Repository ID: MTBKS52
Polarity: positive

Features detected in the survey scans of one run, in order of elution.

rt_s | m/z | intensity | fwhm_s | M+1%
916 | 646.628 | 2.1e1 | 5 | -
916 | 715.191 | 2.0e1 | 5 | -
916 | 518.477 | 1.3e1 | 5 | -
916 | 142.993 | 3.4e1 | 11 | -
916 | 578.557 | 2.7e1 | 3 | -
916 | 514.529 | 1.1e1 | 4 | -
917 | 550.538 | 4.0e1 | 4 | -
917 | 548.514 | 3.2e1 | 11 | -
917 | 605.587 | 1.7e1 | 6 | -
917 | 672.647 | 1.6e1 | 5 | -
917 | 570.486 | 1.4e1 | 3 | -
917 | 528.538 | 1.1e1 | 6 | -
917 | 427.299 | 1.0e1 | 5 | -
917 | 313.273 | 3.2e1 | 7 | -
917 | 608.623 | 2.9e1 | 3 | -
917 | 494.827 | 1.9e1 | 3 | -
917 | 124.966 | 9.1e0 | 5 | -
918 | 618.586 | 2.4e1 | 6 | -
918 | 663.643 | 1.3e1 | 6 | -
918 | 656.607 | 1.1e1 | 4 | -
918 | 146.981 | 3.5e1 | 11 | -
918 | 453.778 | 2.5e1 | 5 | -
918 | 484.480 | 1.9e1 | 7 | -
918 | 113.971 | 1.6e1 | 5 | -
918 | 111.777 | 8.1e0 | 6 | -
919 | 186.979 | 4.4e1 | 6 | -
919 | 538.525 | 2.5e1 | 4 | -
919 | 576.552 | 2.6e1 | 3 | -
919 | 534.507 | 2.5e1 | 6 | -
919 | 716.690 | 1.4e1 | 3 | -
920 | 546.511 | 2.3e1 | 7 | -
920 | 520.497 | 2.1e1 | 9 | -
920 | 482.481 | 1.8e1 | 4 | -
920 | 676.684 | 1.3e1 | 3 | -
920 | 527.530 | 9.1e0 | 3 | -
920 | 566.555 | 3.4e1 | 8 | -
920 | 592.574 | 2.5e1 | 8 | -
920 | 498.496 | 2.1e1 | 6 | -
920 | 567.566 | 1.6e1 | 6 | -
921 | 102.511 | 1.0e1 | 6 | -
921 | 568.583 | 1.9e1 | 4 | -
921 | 506.468 | 1.6e1 | 5 | -
922 | 660.649 | 2.5e1 | 4 | -
922 | 658.640 | 1.5e1 | 8 | -
922 | 105.957 | 6.1e0 | 6 | -
922 | 580.582 | 3.3e1 | 4 | -
922 | 534.496 | 2.8e1 | 4 | -
923 | 536.517 | 3.1e1 | 8 | -
923 | 508.481 | 2.7e1 | 5 | -
923 | 646.638 | 1.8e1 | 5 | -
923 | 113.966 | 1.5e1 | 9 | -
923 | 686.661 | 1.4e1 | 5 | -
923 | 507.270 | 3.1e1 | 19 | -
923 | 522.503 | 3.0e1 | 7 | -
923 | 636.636 | 2.7e1 | 4 | -
923 | 628.591 | 1.5e1 | 3 | -
923 | 651.638 | 1.4e1 | 5 | -
923 | 663.665 | 1.4e1 | 4 | -
923 | 182.199 | 1.3e1 | 7 | -
924 | 620.617 | 2.6e1 | 5 | -
924 | 102.131 | 2.0e1 | 6 | -
924 | 561.501 | 1.8e1 | 3 | -
924 | 103.961 | 1.8e1 | 6 | -
924 | 647.627 | 1.3e1 | 5 | -
924 | 541.550 | 1.1e1 | 4 | -
924 | 541.223 | 1.1e1 | 5 | -
924 | 338.341 | 4.2e1 | 4 | -
924 | 146.982 | 3.6e1 | 21 | -
924 | 512.518 | 2.3e1 | 8 | -
924 | 635.650 | 1.8e1 | 5 | -
924 | 313.898 | 1.5e1 | 3 | -
925 | 576.549 | 3.2e1 | 5 | -
925 | 620.601 | 2.8e1 | 5 | -
925 | 634.630 | 2.4e1 | 9 | -
925 | 103.957 | 1.8e1 | 5 | -
925 | 550.531 | 3.5e1 | 4 | -
925 | 594.590 | 3.4e1 | 5 | -
925 | 588.549 | 2.7e1 | 6 | -
925 | 650.641 | 2.1e1 | 6 | -
925 | 156.991 | 1.8e1 | 9 | -
925 | 928.247 | 1.6e1 | 6 | -
925 | 514.540 | 1.2e1 | 5 | -
925 | 402.815 | 9.1e0 | 5 | -
926 | 605.592 | 2.1e1 | 4 | -
926 | 285.915 | 1.5e1 | 4 | -
926 | 498.501 | 1.5e1 | 4 | -
926 | 115.967 | 4.3e1 | 18 | -
926 | 622.616 | 3.3e1 | 3 | -
926 | 508.496 | 2.8e1 | 6 | -
926 | 574.541 | 2.6e1 | 6 | -
926 | 662.665 | 2.4e1 | 4 | -
926 | 112.092 | 1.5e1 | 6 | -
926 | 136.023 | 1.1e1 | 7 | -
927 | 100.963 | 1.9e1 | 3 | -
927 | 690.673 | 1.6e1 | 4 | -
927 | 676.674 | 2.1e1 | 4 | -
927 | 630.594 | 2.1e1 | 4 | -
927 | 256.916 | 1.7e1 | 7 | -
927 | 688.669 | 1.1e1 | 5 | -
928 | 453.786 | 3.1e1 | 5 | -
928 | 596.611 | 2.7e1 | 6 | -
928 | 591.551 | 1.7e1 | 5 | -
928 | 651.667 | 1.4e1 | 4 | -
928 | 682.603 | 1.2e1 | 4 | -
928 | 245.880 | 4.3e1 | 6 | -
928 | 566.566 | 3.9e1 | 13 | -
928 | 664.673 | 2.6e1 | 5 | -
928 | 572.498 | 1.7e1 | 4 | -
928 | 605.557 | 1.5e1 | 3 | -
928 | 224.994 | 1.0e1 | 3 | -
928 | 637.318 | 9.1e0 | 3 | -
928 | 365.117 | 5.1e0 | 4 | -
929 | 537.514 | 2.4e1 | 5 | -
929 | 560.529 | 2.3e1 | 5 | -
929 | 635.598 | 1.8e1 | 3 | -
929 | 647.639 | 1.2e1 | 3 | -
929 | 391.303 | 1.0e1 | 5 | -
930 | 610.621 | 3.6e1 | 7 | -
930 | 540.545 | 3.3e1 | 4 | -
930 | 583.607 | 1.3e1 | 4 | -
930 | 165.993 | 2.4e1 | 5 | -
930 | 565.550 | 2.3e1 | 5 | -
931 | 552.550 | 3.9e1 | 5 | -
931 | 548.514 | 2.8e1 | 8 | -
931 | 590.573 | 4.0e1 | 4 | -
931 | 574.540 | 3.3e1 | 5 | -
931 | 606.593 | 3.0e1 | 9 | -
931 | 563.532 | 2.2e1 | 5 | -
932 | 686.666 | 1.4e1 | 3 | -
932 | 561.543 | 1.1e1 | 4 | -
932 | 578.565 | 3.7e1 | 7 | -
932 | 604.568 | 3.0e1 | 4 | -
932 | 165.990 | 2.5e1 | 8 | -
932 | 651.653 | 1.6e1 | 3 | -
933 | 579.569 | 3.1e1 | 5 | -
933 | 100.963 | 1.6e1 | 7 | -
933 | 635.634 | 1.5e1 | 7 | -
933 | 603.547 | 1.4e1 | 5 | -
933 | 443.339 | 1.4e1 | 11 | -
933 | 576.549 | 3.5e1 | 4 | -
933 | 142.992 | 3.0e1 | 15 | -
933 | 662.653 | 2.8e1 | 9 | -
933 | 674.660 | 2.2e1 | 11 | -
933 | 113.518 | 1.2e1 | 7 | -
933 | 499.497 | 8.2e0 | 5 | -
934 | 223.990 | 4.3e1 | 8 | -
934 | 577.554 | 2.2e1 | 4 | -
934 | 542.558 | 1.6e1 | 6 | -
934 | 586.523 | 1.4e1 | 7 | -
934 | 714.679 | 1.3e1 | 3 | -
934 | 547.495 | 1.2e1 | 5 | -
934 | 468.438 | 1.2e1 | 4 | -
935 | 624.636 | 3.4e1 | 4 | -
935 | 496.477 | 2.2e1 | 4 | -
935 | 453.783 | 2.0e1 | 5 | -
935 | 508.495 | 1.9e1 | 3 | -
935 | 594.590 | 4.1e1 | 7 | -
935 | 927.241 | 3.1e1 | 8 | -
935 | 602.561 | 2.6e1 | 3 | -
935 | 638.667 | 2.5e1 | 5 | -
935 | 102.507 | 1.3e1 | 5 | -
936 | 608.612 | 4.1e1 | 16 | -
936 | 532.480 | 2.1e1 | 4 | -
936 | 660.637 | 2.1e1 | 7 | -
936 | 644.599 | 1.8e1 | 6 | -
936 | 572.511 | 1.5e1 | 3 | -
936 | 285.916 | 1.3e1 | 6 | -
936 | 525.514 | 1.3e1 | 5 | -
936 | 182.195 | 1.3e1 | 5 | -
936 | 634.632 | 4.4e1 | 9 | -
936 | 548.511 | 3.5e1 | 5 | -
936 | 506.460 | 1.4e1 | 5 | -
936 | 157.080 | 1.2e1 | 5 | -
937 | 676.667 | 2.1e1 | 5 | -
937 | 534.507 | 2.9e1 | 8 | -
937 | 633.606 | 2.3e1 | 10 | -
937 | 103.958 | 2.0e1 | 5 | -
937 | 657.607 | 1.5e1 | 4 | -
937 | 273.168 | 1.2e1 | 6 | -
938 | 648.648 | 2.6e1 | 4 | -
938 | 600.557 | 2.0e1 | 3 | -
938 | 631.605 | 1.8e1 | 6 | -
938 | 185.988 | 1.1e1 | 5 | -
938 | 540.539 | 3.6e1 | 3 | -
938 | 526.529 | 3.2e1 | 11 | -
938 | 546.505 | 2.7e1 | 10 | -
938 | 602.571 | 2.7e1 | 4 | -
938 | 605.585 | 2.6e1 | 10 | -
938 | 391.283 | 1.7e1 | 5 | -
939 | 576.557 | 4.1e1 | 9 | -
939 | 538.535 | 3.8e1 | 11 | -
939 | 622.637 | 3.6e1 | 3 | -
939 | 623.628 | 2.0e1 | 5 | -
939 | 588.551 | 2.7e1 | 8 | -
939 | 498.491 | 1.9e1 | 6 | -
939 | 688.657 | 1.8e1 | 9 | -
940 | 138.980 | 2.7e1 | 5 | -
940 | 574.547 | 2.3e1 | 5 | -
940 | 183.974 | 9.1e0 | 4 | -
940 | 646.619 | 2.8e1 | 5 | -
940 | 610.622 | 2.4e1 | 5 | -
940 | 630.588 | 2.2e1 | 7 | -
940 | 241.890 | 2.0e1 | 4 | -
941 | 115.963 | 2.3e1 | 4 | -
941 | 182.190 | 1.9e1 | 6 | -
941 | 716.201 | 1.4e1 | 6 | -
941 | 604.588 | 4.2e1 | 5 | -
941 | 536.514 | 3.9e1 | 17 | -
941 | 620.621 | 3.5e1 | 3 | -
941 | 646.631 | 2.4e1 | 4 | -
941 | 496.487 | 1.9e1 | 2 | -
941 | 156.993 | 1.3e1 | 9 | -
941 | 504.454 | 1.1e1 | 2 | -
942 | 590.569 | 4.0e1 | 4 | -
942 | 650.645 | 3.0e1 | 3 | -
942 | 616.579 | 2.9e1 | 10 | -
942 | 484.467 | 2.5e1 | 4 | -
942 | 102.131 | 2.0e1 | 6 | -
942 | 140.959 | 1.2e1 | 5 | -
942 | 659.617 | 1.0e1 | 4 | -
942 | 568.582 | 3.9e1 | 10 | -
942 | 146.985 | 2.9e1 | 8 | -
942 | 498.505 | 1.9e1 | 3 | -
942 | 105.958 | 1.0e1 | 4 | -
943 | 841.533 | 4.1e1 | 5 | -
943 | 284.911 | 3.4e1 | 5 | -
943 | 526.539 | 3.0e1 | 4 | -
943 | 100.955 | 9.3e0 | 5 | -
943 | 524.516 | 3.7e1 | 8 | -
943 | 542.578 | 1.2e1 | 3 | -
943 | 101.967 | 8.1e0 | 5 | -
944 | 932.631 | 4.2e1 | 7 | 73
944 | 582.584 | 3.9e1 | 6 | -
944 | 554.573 | 3.3e1 | 5 | -
944 | 621.618 | 2.5e1 | 9 | -
944 | 549.531 | 2.2e1 | 4 | -
944 | 634.622 | 3.7e1 | 14 | -
944 | 596.603 | 3.1e1 | 3 | -
944 | 577.553 | 2.9e1 | 4 | -
944 | 609.618 | 1.7e1 | 5 | -
944 | 716.689 | 1.5e1 | 4 | -
944 | 113.965 | 1.5e1 | 4 | -
945 | 548.519 | 3.4e1 | 7 | -
945 | 595.592 | 3.3e1 | 10 | -
945 | 593.573 | 2.3e1 | 4 | -
945 | 570.577 | 1.8e1 | 2 | -
945 | 692.680 | 1.6e1 | 6 | -
945 | 714.695 | 9.1e0 | 4 | -
945 | 538.532 | 4.4e1 | 7 | -
945 | 522.493 | 2.7e1 | 4 | -
945 | 149.028 | 1.2e1 | 9 | -
945 | 137.964 | 1.2e1 | 3 | -
946 | 186.984 | 3.4e1 | 21 | -
946 | 691.691 | 1.6e1 | 3 | -
946 | 429.403 | 9.1e0 | 6 | -
946 | 619.589 | 2.6e1 | 4 | -
946 | 597.597 | 1.6e1 | 6 | -
947 | 938.583 | 3.6e1 | 3 | -
947 | 245.883 | 3.3e1 | 11 | -
947 | 532.486 | 2.2e1 | 5 | -
947 | 656.624 | 1.6e1 | 6 | -
947 | 396.217 | 1.5e1 | 3 | -
947 | 521.495 | 1.4e1 | 4 | -
947 | 576.545 | 4.2e1 | 4 | -
947 | 145.957 | 2.8e1 | 7 | -
947 | 101.011 | 2.3e1 | 8 | -
947 | 512.512 | 2.3e1 | 5 | -
947 | 102.133 | 1.9e1 | 5 | -
947 | 615.541 | 1.6e1 | 3 | -
947 | 286.913 | 1.4e1 | 4 | -
947 | 215.133 | 1.1e1 | 7 | -
948 | 186.986 | 3.3e1 | 3 | -
948 | 624.636 | 3.2e1 | 3 | -
948 | 672.651 | 1.9e1 | 4 | -
948 | 651.671 | 1.8e1 | 4 | -
948 | 647.625 | 1.4e1 | 6 | -
948 | 622.630 | 3.5e1 | 5 | -
948 | 565.555 | 2.9e1 | 5 | -
948 | 661.632 | 1.8e1 | 7 | -
948 | 498.492 | 1.8e1 | 6 | -
948 | 643.581 | 1.2e1 | 7 | -
948 | 526.420 | 9.2e0 | 4 | -
949 | 554.559 | 4.1e1 | 9 | -
949 | 632.616 | 3.6e1 | 9 | -
949 | 284.917 | 3.1e1 | 6 | -
949 | 644.603 | 2.5e1 | 3 | -
949 | 185.988 | 9.1e0 | 5 | -
949 | 715.678 | 7.3e0 | 4 | -
949 | 791.203 | 7.1e0 | 6 | -
949 | 550.534 | 4.4e1 | 3 | -
949 | 115.965 | 2.1e1 | 4 | -
949 | 649.634 | 2.0e1 | 3 | -
949 | 537.518 | 1.9e1 | 6 | -
950 | 563.531 | 2.5e1 | 6 | -
950 | 273.172 | 1.9e1 | 4 | -
950 | 653.656 | 1.7e1 | 5 | -
950 | 102.506 | 1.2e1 | 7 | -
950 | 618.602 | 3.4e1 | 10 | -
950 | 632.603 | 2.9e1 | 5 | -
950 | 927.232 | 2.0e1 | 4 | -
950 | 938.612 | 2.0e1 | 4 | -
951 | 608.612 | 3.7e1 | 10 | -
951 | 588.548 | 3.4e1 | 5 | -
951 | 558.502 | 1.6e1 | 5 | -
951 | 564.552 | 4.4e1 | 3 | -
951 | 648.632 | 3.2e1 | 11 | -
951 | 607.602 | 3.0e1 | 4 | -
951 | 673.645 | 1.8e1 | 5 | -
951 | 136.024 | 1.6e1 | 9 | -
951 | 586.533 | 1.6e1 | 6 | -
951 | 355.287 | 8.1e0 | 4 | -
952 | 603.561 | 2.4e1 | 15 | -
952 | 595.600 | 2.3e1 | 4 | -
952 | 138.981 | 1.8e1 | 5 | -
952 | 497.492 | 1.6e1 | 6 | -
952 | 536.525 | 4.2e1 | 8 | -
952 | 596.604 | 3.9e1 | 7 | -
952 | 534.501 | 3.2e1 | 6 | -
952 | 512.519 | 2.8e1 | 5 | -
952 | 284.909 | 2.6e1 | 5 | -
952 | 628.565 | 2.0e1 | 5 | -
952 | 124.087 | 1.3e1 | 4 | -
953 | 590.570 | 4.3e1 | 6 | -
953 | 579.556 | 2.9e1 | 11 | -
953 | 704.691 | 2.2e1 | 3 | -
953 | 555.577 | 2.2e1 | 5 | -
953 | 608.600 | 4.3e1 | 2 | -
953 | 618.588 | 3.5e1 | 5 | -
953 | 650.650 | 3.5e1 | 5 | -
953 | 526.525 | 3.1e1 | 5 | -
953 | 565.555 | 3.0e1 | 4 | -
953 | 572.519 | 2.1e1 | 4 | -
953 | 645.609 | 1.7e1 | 3 | -
953 | 627.607 | 1.2e1 | 5 | -
953 | 157.084 | 1.1e1 | 2 | -
953 | 653.688 | 8.1e0 | 3 | -
953 | 363.257 | 7.1e0 | 4 | -
954 | 548.517 | 3.8e1 | 9 | -
954 | 273.171 | 1.9e1 | 7 | -
954 | 569.591 | 1.8e1 | 4 | -
954 | 544.484 | 1.4e1 | 6 | -
955 | 616.588 | 3.0e1 | 5 | -
955 | 549.524 | 2.7e1 | 7 | -
955 | 567.560 | 2.5e1 | 11 | -
955 | 339.346 | 2.1e1 | 8 | -
955 | 142.992 | 1.6e1 | 5 | -
955 | 663.638 | 1.2e1 | 3 | -
955 | 690.678 | 2.3e1 | 10 | -
955 | 680.684 | 2.1e1 | 4 | -
955 | 609.607 | 2.1e1 | 7 | -
955 | 685.640 | 1.3e1 | 11 | -
955 | 599.653 | 8.1e0 | 4 | -
956 | 604.584 | 4.4e1 | 8 | -
956 | 617.581 | 3.6e1 | 3 | -
956 | 616.576 | 3.5e1 | 12 | -
956 | 284.916 | 2.8e1 | 4 | -
956 | 245.886 | 2.7e1 | 7 | -
956 | 157.088 | 1.5e1 | 3 | -
956 | 149.027 | 1.5e1 | 6 | -
956 | 622.628 | 4.0e1 | 5 | -
956 | 650.659 | 3.9e1 | 10 | -
956 | 562.533 | 3.8e1 | 13 | -
956 | 560.514 | 3.1e1 | 9 | -
956 | 539.540 | 2.7e1 | 6 | -
956 | 662.650 | 2.5e1 | 5 | -
956 | 670.607 | 2.0e1 | 5 | -
956 | 521.503 | 1.7e1 | 4 | -
956 | 436.362 | 1.2e1 | 6 | -
957 | 588.546 | 3.0e1 | 3 | -
957 | 512.524 | 2.7e1 | 9 | -
957 | 570.596 | 1.8e1 | 6 | -
957 | 223.992 | 4.0e1 | 11 | -
957 | 636.637 | 3.8e1 | 12 | -
957 | 140.995 | 3.6e1 | 9 | -
957 | 605.582 | 2.9e1 | 9 | -
957 | 615.549 | 1.6e1 | 3 | -
957 | 716.708 | 1.6e1 | 4 | -
958 | 565.545 | 3.0e1 | 3 | -
958 | 534.510 | 3.0e1 | 10 | -
958 | 678.680 | 2.4e1 | 11 | -
958 | 718.720 | 1.6e1 | 5 | -
958 | 101.009 | 1.4e1 | 12 | -
958 | 250.181 | 1.1e1 | 4 | -
958 | 170.098 | 1.1e1 | 9 | -
958 | 538.538 | 4.3e1 | 7 | -
958 | 607.595 | 3.5e1 | 6 | -
958 | 646.628 | 3.3e1 | 4 | 53
958 | 605.573 | 2.7e1 | 4 | -
958 | 715.213 | 1.7e1 | 3 | -
958 | 692.719 | 1.6e1 | 3 | -
958 | 443.333 | 1.2e1 | 6 | -
958 | 722.756 | 8.1e0 | 7 | -
959 | 524.515 | 4.0e1 | 18 | -
959 | 540.541 | 3.8e1 | 8 | -
959 | 638.653 | 3.4e1 | 6 | -
959 | 602.550 | 3.2e1 | 4 | -
959 | 702.680 | 1.6e1 | 6 | -
959 | 656.603 | 1.4e1 | 5 | -
959 | 124.091 | 9.1e0 | 4 | -
959 | 103.958 | 2.8e1 | 4 | -
